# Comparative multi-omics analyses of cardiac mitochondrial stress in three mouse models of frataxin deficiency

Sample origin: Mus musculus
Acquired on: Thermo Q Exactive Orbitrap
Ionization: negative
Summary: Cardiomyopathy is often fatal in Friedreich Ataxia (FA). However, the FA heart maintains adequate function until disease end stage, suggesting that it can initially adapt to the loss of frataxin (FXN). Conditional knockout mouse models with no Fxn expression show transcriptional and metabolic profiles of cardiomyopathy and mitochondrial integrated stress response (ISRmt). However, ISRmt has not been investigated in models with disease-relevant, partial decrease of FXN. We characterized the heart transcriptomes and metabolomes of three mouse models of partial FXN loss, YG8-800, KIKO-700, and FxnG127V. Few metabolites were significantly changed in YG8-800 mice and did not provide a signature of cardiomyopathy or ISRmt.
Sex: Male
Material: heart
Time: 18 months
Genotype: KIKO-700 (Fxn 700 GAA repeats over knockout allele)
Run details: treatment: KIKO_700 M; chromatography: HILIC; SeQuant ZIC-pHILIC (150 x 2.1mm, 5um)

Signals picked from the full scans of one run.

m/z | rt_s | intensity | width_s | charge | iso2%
185.045 | 594 | 1.8e4 | 30 | - | -
190.072 | 596 | 7.0e4 | 11 | - | -
359.100 | 596 | 5.8e4 | 22 | - | -
179.045 | 596 | 4.7e4 | 129 | - | -
94.990 | 596 | 4.5e4 | 127 | - | -
161.057 | 596 | 3.8e4 | 12 | - | -
141.980 | 596 | 3.8e4 | 14 | - | -
220.094 | 596 | 3.6e4 | 13 | - | -
106.023 | 596 | 2.8e4 | 15 | - | -
143.046 | 596 | 2.7e4 | 34 | - | -
96.987 | 596 | 2.4e4 | 94 | - | -
172.061 | 596 | 2.4e4 | 103 | - | -
228.064 | 597 | 1.3e5 | 13 | - | -
168.036 | 597 | 1.2e5 | 17 | - | -
299.105 | 597 | 4.8e4 | 14 | - | -
168.030 | 597 | 4.4e4 | 134 | - | -
150.056 | 597 | 4.3e4 | 132 | - | -
148.033 | 597 | 4.1e4 | 44 | - | -
149.024 | 597 | 3.7e4 | 126 | - | -
162.041 | 597 | 3.6e4 | 36 | - | -
189.040 | 597 | 3.4e4 | 16 | - | -
343.122 | 597 | 3.1e4 | 15 | - | -
169.087 | 597 | 2.0e4 | 101 | - | -
311.109 | 597 | 2.0e4 | 8 | - | -
116.043 | 597 | 1.8e4 | 72 | - | -
168.066 | 597 | 1.8e4 | 12 | - | -
559.247 | 598 | 3.4e4 | 23 | - | -
118.015 | 598 | 1.8e4 | 7 | - | -
130.069 | 599 | 1.4e5 | 16 | - | -
297.108 | 599 | 1.3e5 | 18 | - | -
112.047 | 599 | 9.4e4 | 8 | - | -
130.070 | 599 | 7.5e4 | 14 | - | -
283.068 | 599 | 7.3e4 | 13 | - | -
103.004 | 599 | 7.1e4 | 39 | - | -
141.056 | 599 | 2.7e4 | 79 | - | -
378.104 | 599 | 2.7e4 | 8 | - | -
159.066 | 600 | 7.6e4 | 58 | - | -
690.316 | 600 | 5.5e4 | 23 | 1 | -
97.028 | 600 | 4.4e4 | 17 | - | -
180.041 | 600 | 3.7e4 | 48 | - | -
130.080 | 600 | 3.6e4 | 12 | - | -
410.563 | 600 | 3.1e4 | 27 | - | -
290.088 | 600 | 3.1e4 | 13 | - | -
123.028 | 600 | 2.0e4 | 7 | - | -
359.151 | 602 | 1.4e5 | 14 | - | -
89.037 | 602 | 1.1e5 | 18 | - | -
916.477 | 602 | 8.8e4 | 17 | - | -
151.026 | 602 | 6.5e4 | 18 | - | -
145.062 | 602 | 6.4e4 | 14 | - | -
174.041 | 602 | 5.5e4 | 21 | - | -
130.047 | 602 | 4.3e4 | 7 | - | -
130.078 | 602 | 3.7e4 | 12 | - | -
172.025 | 602 | 1.9e4 | 21 | - | -
98.007 | 603 | 9.0e4 | 17 | - | -
132.030 | 603 | 7.6e4 | 21 | - | -
124.051 | 603 | 4.7e4 | 24 | - | -
292.067 | 603 | 4.0e4 | 11 | - | -
490.220 | 603 | 3.8e4 | 13 | - | -
119.048 | 603 | 3.3e4 | 16 | - | -
112.047 | 604 | 1.3e5 | 10 | - | -
130.100 | 604 | 8.6e4 | 18 | - | -
249.120 | 604 | 5.0e4 | 12 | - | -
155.035 | 604 | 3.7e4 | 39 | - | -
171.139 | 604 | 2.5e4 | 27 | - | -
277.104 | 604 | 2.4e4 | 10 | - | -
368.108 | 604 | 2.2e4 | 11 | - | -
111.045 | 604 | 1.9e4 | 64 | - | -
209.067 | 605 | 9.0e4 | 14 | - | -
112.020 | 605 | 7.4e4 | 19 | - | -
676.322 | 605 | 4.4e4 | 24 | - | -
253.987 | 605 | 3.8e4 | 16 | - | -
182.046 | 605 | 3.6e4 | 22 | - | -
130.040 | 605 | 3.5e4 | 15 | - | -
328.079 | 605 | 3.2e4 | 12 | - | -
202.083 | 605 | 2.6e4 | 8 | - | -
181.062 | 605 | 2.6e4 | 21 | - | -
158.057 | 605 | 2.3e4 | 16 | - | -
97.004 | 605 | 2.2e4 | 22 | - | -
119.039 | 605 | 1.9e4 | 16 | - | -
97.029 | 605 | 1.8e4 | 34 | - | -
72.009 | 606 | 1.2e5 | 13 | - | -
169.008 | 606 | 9.9e4 | 16 | - | -
118.047 | 606 | 5.6e4 | 8 | - | -
310.078 | 606 | 5.0e4 | 16 | - | -
136.051 | 606 | 3.5e4 | 8 | - | -
241.092 | 606 | 3.0e4 | 10 | - | -
360.154 | 606 | 2.2e4 | 10 | - | -
139.040 | 606 | 2.2e4 | 94 | - | -
166.062 | 606 | 2.0e4 | 43 | - | -
366.108 | 608 | 5.7e4 | 11 | - | -
120.055 | 608 | 5.3e4 | 13 | - | -
381.132 | 608 | 4.3e4 | 11 | - | -
108.020 | 608 | 4.3e4 | 24 | - | -
96.020 | 608 | 3.8e4 | 33 | - | -
306.100 | 608 | 2.8e4 | 11 | - | -
190.026 | 608 | 2.6e4 | 112 | - | -
118.057 | 608 | 2.4e4 | 7 | - | -
291.167 | 608 | 2.2e4 | 8 | - | -
114.002 | 608 | 2.1e4 | 17 | - | -
187.061 | 608 | 2.0e4 | 16 | - | -
87.045 | 608 | 1.9e4 | 6 | - | -
115.022 | 608 | 1.6e4 | 16 | - | -
161.045 | 609 | 1.2e5 | 41 | - | -
239.077 | 609 | 1.2e5 | 42 | - | -
260.114 | 609 | 1.1e5 | 11 | - | -
237.124 | 609 | 5.7e4 | 24 | - | -
86.025 | 609 | 5.1e4 | 52 | - | -
128.046 | 609 | 4.8e4 | 28 | - | -
246.029 | 609 | 4.3e4 | 13 | - | -
149.061 | 609 | 4.1e4 | 119 | - | -
161.009 | 609 | 4.0e4 | 28 | - | -
264.058 | 609 | 3.9e4 | 16 | - | -
154.071 | 609 | 3.6e4 | 11 | - | -
154.112 | 609 | 3.2e4 | 12 | - | -
173.045 | 609 | 3.0e4 | 39 | - | -
234.098 | 609 | 2.7e4 | 37 | - | -
206.067 | 609 | 2.5e4 | 13 | - | -
140.072 | 609 | 2.4e4 | 16 | - | -
181.025 | 609 | 2.3e4 | 11 | - | -
416.201 | 609 | 2.3e4 | 11 | - | -
202.072 | 609 | 2.2e4 | 17 | - | -
168.041 | 609 | 2.1e4 | 106 | - | -
678.339 | 609 | 2.0e4 | 7 | - | -
216.087 | 609 | 1.9e4 | 18 | - | -
153.055 | 609 | 1.4e4 | 11 | - | -
155.059 | 610 | 1.4e5 | 13 | - | -
112.047 | 610 | 1.3e5 | 31 | - | -
178.072 | 610 | 9.3e4 | 11 | - | -
167.013 | 610 | 6.0e4 | 15 | - | -
154.067 | 610 | 5.9e4 | 13 | - | -
217.058 | 610 | 5.6e4 | 13 | - | -
271.102 | 610 | 5.5e4 | 10 | - | -
436.165 | 610 | 5.0e4 | 8 | - | -
215.039 | 610 | 4.7e4 | 11 | - | -
191.067 | 610 | 4.4e4 | 10 | - | -
192.023 | 610 | 4.1e4 | 51 | - | -
190.018 | 610 | 3.5e4 | 7 | - | -
239.140 | 610 | 3.4e4 | 38 | - | -
268.104 | 610 | 3.0e4 | 11 | - | -
221.067 | 610 | 3.0e4 | 97 | - | -
285.131 | 610 | 2.7e4 | 10 | - | -
245.114 | 610 | 1.7e4 | 9 | - | -
170.043 | 611 | 8.9e4 | 12 | - | -
71.014 | 611 | 7.2e4 | 46 | - | -
331.113 | 611 | 6.0e4 | 7 | - | -
138.031 | 611 | 5.8e4 | 55 | - | -
160.061 | 611 | 5.3e4 | 11 | - | -
130.014 | 611 | 3.4e4 | 105 | - | -
383.150 | 611 | 2.3e4 | 5 | - | -
156.001 | 611 | 2.0e4 | 17 | - | -
239.040 | 612 | 8.0e4 | 9 | - | -
184.061 | 612 | 3.7e4 | 58 | - | -
226.012 | 612 | 3.2e4 | 13 | - | -
112.059 | 612 | 2.4e4 | 21 | - | -
200.054 | 612 | 2.1e4 | 5 | - | -
115.921 | 612 | 2.1e4 | 9 | - | -
210.983 | 612 | 1.9e4 | 6 | - | -
132.038 | 612 | 1.9e4 | 76 | - | -
204.030 | 612 | 1.8e4 | 11 | - | -
129.970 | 612 | 1.5e4 | 10 | - | -
154.018 | 612 | 1.5e4 | 10 | - | -
226.039 | 614 | 7.3e4 | 11 | - | -
228.993 | 614 | 6.5e4 | 10 | - | -
261.064 | 614 | 6.4e4 | 5 | - | -
174.992 | 614 | 5.7e4 | 10 | - | -
151.018 | 614 | 5.0e4 | 11 | - | -
212.021 | 614 | 4.4e4 | 7 | - | -
236.065 | 614 | 3.9e4 | 6 | - | -
303.002 | 614 | 3.8e4 | 4 | - | -
170.997 | 614 | 3.6e4 | 21 | - | -
236.005 | 614 | 3.4e4 | 13 | - | -
127.999 | 614 | 3.2e4 | 13 | - | -
230.052 | 614 | 2.9e4 | 11 | - | -
243.062 | 614 | 1.9e4 | 24 | - | -
172.098 | 614 | 1.8e4 | 10 | - | -
96.987 | 614 | 1.8e4 | 15 | - | -
121.004 | 614 | 1.7e4 | 6 | - | -
211.036 | 614 | 1.7e4 | 10 | - | -
288.076 | 615 | 7.5e4 | 6 | - | -
327.046 | 615 | 5.8e4 | 6 | - | -
146.966 | 615 | 5.7e4 | 7 | - | -
149.045 | 615 | 5.0e4 | 13 | - | -
162.077 | 615 | 3.6e4 | 13 | - | -
100.040 | 615 | 3.5e4 | 107 | - | -
115.051 | 615 | 3.0e4 | 29 | - | -
94.981 | 615 | 2.8e4 | 30 | - | -
102.028 | 615 | 2.5e4 | 102 | - | -
149.010 | 615 | 2.0e4 | 12 | - | -
171.041 | 615 | 1.6e4 | 7 | - | -
208.985 | 616 | 1.3e5 | 6 | - | -
254.015 | 616 | 1.2e5 | 10 | - | -
182.032 | 616 | 8.8e4 | 9 | - | -
161.057 | 616 | 6.7e4 | 7 | - | -
277.059 | 616 | 6.2e4 | 5 | - | -
190.015 | 616 | 6.2e4 | 11 | - | -
99.006 | 616 | 5.8e4 | 12 | - | -
136.891 | 616 | 4.9e4 | 12 | - | -
100.961 | 616 | 3.5e4 | 13 | - | -
149.989 | 616 | 3.4e4 | 11 | - | -
137.967 | 616 | 2.1e4 | 10 | - | -
131.054 | 616 | 1.9e4 | 7 | - | -
160.040 | 616 | 1.9e4 | 7 | - | -
263.035 | 616 | 1.3e4 | 9 | - | -
279.077 | 617 | 9.7e4 | 6 | - | -
304.071 | 617 | 9.1e4 | 6 | - | -
370.057 | 617 | 8.7e4 | 7 | - | -
79.957 | 617 | 6.1e4 | 7 | - | -
413.071 | 617 | 5.5e4 | 5 | - | -
112.021 | 617 | 5.1e4 | 25 | - | -
150.001 | 617 | 4.3e4 | 15 | - | -
160.025 | 617 | 2.9e4 | 23 | - | -
202.108 | 617 | 2.4e4 | 7 | - | -
109.008 | 617 | 2.4e4 | 10 | - | -
163.051 | 617 | 1.7e4 | 21 | - | -
335.050 | 619 | 6.5e4 | 7 | - | -
323.079 | 619 | 6.4e4 | 5 | - | -
273.000 | 619 | 5.3e4 | 6 | - | -
411.983 | 619 | 4.4e4 | 4 | - | -
316.034 | 619 | 3.8e4 | 6 | - | -
230.017 | 619 | 3.8e4 | 5 | - | -
396.018 | 619 | 3.0e4 | 8 | - | -
161.024 | 619 | 2.8e4 | 17 | - | -
110.001 | 619 | 2.3e4 | 15 | - | -
121.039 | 619 | 2.2e4 | 21 | - | -
211.001 | 619 | 2.0e4 | 6 | - | -
221.984 | 619 | 1.5e4 | 6 | - | -
127.028 | 619 | 1.5e4 | 7 | - | -
303.058 | 620 | 6.7e4 | 6 | - | -
771.060 | 620 | 6.2e4 | 5 | - | -
179.014 | 620 | 4.7e4 | 31 | - | -
233.155 | 620 | 3.9e4 | 70 | - | -
139.051 | 620 | 3.7e4 | 128 | - | -
138.056 | 620 | 2.8e4 | 111 | - | -
260.044 | 620 | 2.7e4 | 5 | - | -
89.047 | 620 | 2.4e4 | 7 | - | -
168.018 | 620 | 2.2e4 | 6 | - | -
191.010 | 620 | 1.8e4 | 11 | - | -
279.053 | 621 | 6.0e4 | 7 | - | -
394.102 | 621 | 4.1e4 | 8 | - | -
192.030 | 621 | 3.4e4 | 17 | - | -
122.033 | 621 | 3.3e4 | 17 | - | -
113.061 | 621 | 2.8e4 | 18 | - | -
111.045 | 621 | 2.8e4 | 10 | - | -
126.056 | 621 | 2.7e4 | 22 | - | -
166.014 | 621 | 2.7e4 | 19 | - | -
85.004 | 621 | 2.3e4 | 6 | - | -
281.996 | 622 | 9.4e4 | 12 | - | -
266.019 | 622 | 5.6e4 | 17 | - | -
154.051 | 622 | 5.0e4 | 128 | - | -
115.015 | 622 | 4.2e4 | 122 | - | -
812.087 | 623 | 6.7e4 | 15 | - | -
88.988 | 623 | 3.5e4 | 50 | - | -
166.051 | 625 | 6.7e4 | 19 | - | -
813.086 | 625 | 6.3e4 | 8 | - | -
148.061 | 626 | 7.4e4 | 13 | - | -
346.990 | 626 | 6.3e4 | 16 | - | -
152.046 | 626 | 6.2e4 | 7 | - | -
177.019 | 626 | 5.7e4 | 7 | - | -
753.072 | 626 | 5.1e4 | 15 | - | -
752.079 | 627 | 9.3e4 | 9 | - | -
253.013 | 627 | 8.8e4 | 6 | - | -
141.030 | 627 | 8.8e4 | 561 | - | -
248.917 | 627 | 8.4e4 | 12 | - | -
878.088 | 627 | 6.2e4 | 11 | - | -
938.101 | 628 | 1.0e5 | 13 | - | -
999.608 | 628 | 8.5e4 | 11 | - | -
81.953 | 629 | 1.1e5 | 8 | - | -
89.027 | 629 | 8.6e4 | 26 | - | -
503.043 | 629 | 3.7e4 | 12 | - | -
628.058 | 630 | 8.7e4 | 5 | - | -
124.343 | 630 | 8.7e4 | 12 | - | -
123.672 | 630 | 8.2e4 | 16 | - | -
93.972 | 630 | 6.9e4 | 8 | - | -
507.088 | 630 | 3.7e4 | 13 | - | -
97.125 | 630 | 3.0e4 | 5 | - | -
112.083 | 630 | 2.9e4 | 21 | - | -
937.101 | 632 | 1.3e5 | 12 | - | -
256.050 | 632 | 1.2e5 | 15 | - | -
877.093 | 632 | 1.1e5 | 11 | - | -
376.032 | 632 | 8.2e4 | 6 | - | -
938.598 | 632 | 7.3e4 | 16 | - | -
503.113 | 632 | 6.4e4 | 7 | - | -
812.585 | 633 | 1.4e5 | 15 | - | -
291.131 | 633 | 1.4e5 | 11 | - | -
214.048 | 633 | 1.3e5 | 13 | - | -
128.007 | 633 | 8.8e4 | 18 | - | -
128.002 | 633 | 7.4e4 | 11 | - | -
378.097 | 633 | 7.2e4 | 12 | - | -
249.127 | 633 | 7.0e4 | 14 | - | -
171.103 | 633 | 6.4e4 | 179 | - | -
411.983 | 633 | 6.0e4 | 5 | - | -
107.025 | 634 | 5.2e4 | 17 | - | -
123.981 | 635 | 8.3e4 | 20 | - | -
382.074 | 635 | 7.7e4 | 7 | - | -
290.088 | 635 | 2.9e4 | 9 | - | -
415.103 | 636 | 6.9e4 | 14 | - | -
101.072 | 636 | 5.6e4 | 15 | - | -
227.065 | 637 | 8.6e4 | 14 | - | -
145.071 | 637 | 6.2e4 | 7 | - | -
147.069 | 637 | 5.1e4 | 9 | - | -
112.040 | 639 | 9.4e4 | 21 | - | -
292.059 | 639 | 9.0e4 | 20 | - | -
283.264 | 639 | 7.6e4 | 125 | - | -
404.056 | 639 | 7.2e4 | 10 | - | -
140.046 | 639 | 6.0e4 | 57 | - | -
131.071 | 639 | 3.8e4 | 120 | - | -
216.013 | 640 | 7.6e4 | 23 | - | -
771.061 | 640 | 5.7e4 | 8 | - | -
433.113 | 640 | 4.8e4 | 8 | - | -
572.079 | 640 | 4.8e4 | 12 | - | -
129.030 | 640 | 4.5e4 | 55 | - | -
189.031 | 640 | 3.5e4 | 33 | - | -
97.041 | 640 | 3.0e4 | 22 | - | -
128.030 | 641 | 6.7e4 | 11 | - | -
646.048 | 641 | 6.3e4 | 7 | - | -
98.036 | 641 | 5.4e4 | 66 | - | -
112.048 | 641 | 5.3e4 | 17 | - | -
116.929 | 641 | 4.3e4 | 11 | - | -
129.092 | 641 | 2.6e4 | 15 | - | -
102.028 | 641 | 2.4e4 | 14 | - | -
521.033 | 642 | 1.0e5 | 21 | - | -
122.000 | 642 | 1.0e5 | 125 | - | -
110.008 | 642 | 9.9e4 | 274 | - | -
432.129 | 642 | 5.8e4 | 10 | - | -
221.067 | 642 | 3.2e4 | 18 | - | -
233.030 | 642 | 3.0e4 | 36 | - | -
203.023 | 642 | 2.8e4 | 11 | - | -
164.994 | 642 | 2.7e4 | 20 | - | -
174.992 | 642 | 2.5e4 | 7 | - | -
94.981 | 642 | 2.4e4 | 13 | - | -
146.013 | 642 | 2.2e4 | 12 | - | -
343.124 | 643 | 1.2e5 | 12 | - | -
425.569 | 643 | 7.6e4 | 10 | - | -
143.108 | 643 | 4.0e4 | 411 | - | -
202.026 | 643 | 2.6e4 | 6 | - | -
291.027 | 643 | 2.0e4 | 7 | - | -
396.018 | 643 | 2.0e4 | 7 | - | -
117.075 | 643 | 2.0e4 | 13 | - | -
912.130 | 645 | 1.3e5 | 6 | 1 | -
140.072 | 645 | 5.2e4 | 22 | - | -
273.000 | 645 | 4.9e4 | 9 | - | -
418.001 | 645 | 3.7e4 | 5 | - | -
141.056 | 645 | 2.5e4 | 12 | - | -
254.015 | 645 | 2.2e4 | 5 | - | -
108.020 | 645 | 2.1e4 | 14 | - | -
176.046 | 645 | 1.7e4 | 6 | - | -
466.123 | 646 | 1.4e5 | 15 | 1 | -
183.035 | 646 | 8.5e4 | 12 | - | -
297.972 | 646 | 7.3e4 | 11 | - | -
242.034 | 646 | 6.8e4 | 9 | - | -
245.114 | 646 | 6.3e4 | 9 | - | -
294.993 | 646 | 3.8e4 | 18 | - | -
934.111 | 646 | 3.7e4 | 7 | - | -
80.965 | 646 | 3.7e4 | 7 | - | -
343.091 | 646 | 3.7e4 | 5 | - | -
203.020 | 646 | 3.4e4 | 7 | - | -
142.014 | 646 | 3.1e4 | 44 | - | -
254.034 | 646 | 2.8e4 | 9 | - | -
135.020 | 646 | 2.8e4 | 18 | - | -
194.906 | 646 | 2.7e4 | 20 | - | -
150.042 | 646 | 2.4e4 | 9 | - | -
114.030 | 646 | 2.2e4 | 11 | - | -
118.041 | 646 | 2.1e4 | 10 | - | -
308.099 | 647 | 1.4e5 | 11 | - | -
307.115 | 647 | 9.0e4 | 10 | - | -
183.963 | 647 | 9.0e4 | 15 | - | -
122.976 | 647 | 7.7e4 | 21 | - | -
110.976 | 647 | 6.9e4 | 9 | - | -
406.120 | 647 | 5.4e4 | 9 | - | -
140.986 | 647 | 4.5e4 | 18 | - | -
216.994 | 647 | 4.0e4 | 20 | - | -
136.033 | 647 | 3.3e4 | 20 | - | -
131.050 | 647 | 3.3e4 | 9 | - | -
185.012 | 647 | 3.3e4 | 11 | - | -
180.041 | 647 | 2.6e4 | 13 | - | -
201.077 | 647 | 2.4e4 | 5 | - | -
350.114 | 648 | 1.1e5 | 12 | - | -
809.097 | 648 | 8.9e4 | 12 | - | -
170.997 | 648 | 7.7e4 | 29 | - | -
258.065 | 648 | 7.3e4 | 11 | - | -
73.570 | 648 | 6.9e4 | 12 | - | -
425.049 | 648 | 4.5e4 | 9 | - | -
143.046 | 648 | 3.4e4 | 23 | - | -
189.005 | 648 | 3.4e4 | 10 | - | -
155.065 | 648 | 3.3e4 | 16 | - | -
73.569 | 648 | 2.8e4 | 10 | - | -
199.170 | 648 | 2.6e4 | 116 | - | -
218.006 | 648 | 2.5e4 | 9 | - | -
184.986 | 648 | 2.5e4 | 5 | - | -
217.083 | 648 | 2.2e4 | 12 | - | -
336.016 | 648 | 2.0e4 | 6 | - | -
192.958 | 650 | 7.3e4 | 23 | - | -
112.015 | 650 | 6.7e4 | 26 | - | -
264.109 | 650 | 6.4e4 | 12 | - | -
722.057 | 650 | 5.7e4 | 12 | - | -
294.083 | 650 | 5.2e4 | 10 | - | -
184.061 | 650 | 5.1e4 | 47 | - | -
721.063 | 650 | 4.8e4 | 10 | - | -
277.051 | 650 | 4.5e4 | 13 | - | -
125.047 | 650 | 3.5e4 | 28 | - | -
